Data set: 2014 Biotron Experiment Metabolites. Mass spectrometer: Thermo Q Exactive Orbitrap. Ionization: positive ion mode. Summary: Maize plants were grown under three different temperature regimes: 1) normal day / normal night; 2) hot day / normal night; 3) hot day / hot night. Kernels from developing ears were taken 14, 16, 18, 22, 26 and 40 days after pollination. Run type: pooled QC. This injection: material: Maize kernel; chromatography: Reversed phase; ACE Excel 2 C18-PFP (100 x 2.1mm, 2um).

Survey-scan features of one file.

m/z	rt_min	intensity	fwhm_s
83.0769	16.68	9.7e4	1
89.5067	16.69	2.8e5	4
101.0445	16.69	8.8e4	4
86.0966	16.70	1.6e5	3
102.0338	16.71	4.2e5	3
109.0225	16.71	2.8e5	19
84.0445	16.75	1.4e5	6
744.5503	16.76	1.4e5	82
110.5217	16.76	3.5e5	24
812.6114	16.76	2.8e5	132
89.5066	16.77	2.6e5	5
368.4229	16.77	9.6e4	55
132.0347	16.77	7.9e4	6
84.0446	16.77	1.4e5	3
461.3279	16.77	7.8e4	15
251.2359	16.78	9.6e4	5
102.0339	16.79	4.5e5	7
126.1023	16.79	1.3e5	104
104.1071	16.80	1.3e6	26
83.0523	16.80	2.7e5	13
798.5944	16.80	7.6e4	36
83.0803	16.81	2.7e5	2
83.0401	16.81	2.3e5	2
224.0107	16.81	1.2e5	25
143.0812	16.82	2.6e5	196
83.0810	16.83	3.0e5	6
836.6112	16.83	9.5e4	49
789.6103	16.84	3.6e5	133
83.0526	16.84	2.6e5	12
83.0414	16.84	2.4e5	2
845.6527	16.84	2.2e5	23
800.6142	16.84	2.0e5	115
811.6013	16.84	1.7e5	155
813.6166	16.84	1.6e5	123
137.1069	16.84	1.3e5	66
813.6809	16.84	1.2e5	125
207.1233	16.84	1.1e5	107
291.1942	16.84	8.1e4	4
179.0696	16.84	7.8e4	4
123.0914	16.84	3.7e5	105
